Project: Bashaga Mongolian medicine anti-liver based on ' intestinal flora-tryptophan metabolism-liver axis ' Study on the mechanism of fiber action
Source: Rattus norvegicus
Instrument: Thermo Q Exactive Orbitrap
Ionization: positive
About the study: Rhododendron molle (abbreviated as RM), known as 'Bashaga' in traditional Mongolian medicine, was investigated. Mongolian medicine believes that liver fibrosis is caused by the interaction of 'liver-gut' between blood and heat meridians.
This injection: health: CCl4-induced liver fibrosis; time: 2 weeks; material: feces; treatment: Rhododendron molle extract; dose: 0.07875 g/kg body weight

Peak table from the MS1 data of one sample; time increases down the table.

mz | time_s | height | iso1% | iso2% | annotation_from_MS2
468.3212 | 693 | 1.0e7 | 31 | - |
540.4471 | 693 | 4.7e6 | 29 | - | C28H62NO8+
446.3390 | 693 | 4.1e6 | 41 | - |
496.4209 | 693 | 4.1e6 | 34 | - |
555.8595 | 693 | 3.2e6 | 71 | - |
501.3761 | 693 | 2.9e6 | 31 | - |
284.2948 | 693 | 2.8e6 | - | - |
411.3620 | 695 | 8.4e7 | 30 | 4 | C29H47O+
393.3515 | 695 | 1.3e7 | 32 | - |
308.2947 | 695 | 5.3e6 | 19 | - |
457.3500 | 695 | 4.1e6 | 28 | - |
217.1952 | 695 | 3.9e6 | - | - | C16H25+
413.3237 | 695 | 3.8e6 | 23 | - |
452.3949 | 695 | 3.7e6 | 30 | - |
189.1639 | 695 | 3.5e6 | - | - |
533.8468 | 695 | 3.0e6 | 45 | - |
369.2976 | 697 | 3.5e6 | 20 | - |
485.3603 | 699 | 1.5e7 | 33 | 5 |
430.3315 | 699 | 4.4e6 | 29 | - |
956.6509 | 699 | 3.7e6 | 46 | - |
961.6064 | 699 | 3.0e6 | 53 | 28 |
873.5538 | 701 | 5.9e6 | 43 | 16 |
868.5984 | 701 | 5.4e6 | 38 | - |
917.5801 | 701 | 4.7e6 | 48 | - |
912.6247 | 701 | 4.3e6 | 58 | - |
829.5272 | 704 | 3.6e6 | 55 | - |
824.5722 | 704 | 2.9e6 | - | - |
403.3569 | 706 | 7.7e6 | 29 | - | C27H47O2+
396.3472 | 706 | 6.7e6 | 24 | - | C24H46NO3+
421.3674 | 706 | 3.3e6 | - | - | C27H49O3+
785.5013 | 706 | 2.7e6 | 49 | - |
445.3675 | 708 | 6.2e6 | 30 | - | C29H49O3+
338.3415 | 708 | 4.2e6 | 26 | - | C22H44NO+
409.3464 | 710 | 3.0e7 | 30 | - | C29H45O+
427.3570 | 710 | 2.5e7 | 36 | 5 | C29H47O2+
406.3291 | 710 | 6.5e6 | 27 | - |
465.3187 | 710 | 4.8e6 | 33 | - |
483.3814 | 710 | 4.0e6 | 30 | - |
872.6299 | 710 | 3.3e6 | 46 | - |
371.2404 | 710 | 2.7e6 | 26 | - |
629.4172 | 712 | 3.5e6 | 44 | - |
828.6034 | 712 | 3.3e6 | 47 | - |
740.5505 | 716 | 3.5e6 | 43 | - |
696.5249 | 719 | 3.5e6 | 35 | - |
615.4591 | 719 | 3.1e6 | 47 | - |
675.5160 | 719 | 2.8e6 | 45 | - |
459.3468 | 725 | 8.6e6 | - | - | C29H47O4+
617.4748 | 725 | 3.7e6 | 45 | - |
437.3237 | 725 | 3.4e6 | - | - |
481.3499 | 725 | 2.7e6 | - | - |
460.3518 | 727 | 4.3e6 | 20 | - |
482.3368 | 727 | 4.0e6 | - | - |
432.2775 | 731 | 5.2e6 | - | - |
433.2848 | 734 | 2.4e7 | 31 | - |
411.3620 | 734 | 3.6e6 | 36 | - | C29H47O+
409.3464 | 740 | 3.9e6 | 32 | - | C29H45O+
465.3704 | 742 | 1.2e7 | 32 | 6 |
407.3672 | 742 | 7.8e6 | 35 | - | C30H47+
112.0183 | 744 | 7.0e6 | - | - |
284.2948 | 746 | 4.8e7 | 18 | 1 |
411.3622 | 746 | 3.2e6 | 28 | - |
110.0204 | 751 | 7.8e6 | - | - |
112.0183 | 753 | 8.8e6 | - | - |
310.3104 | 757 | 3.9e6 | 18 | - |
425.3777 | 764 | 2.8e6 | 36 | - | C30H49O+
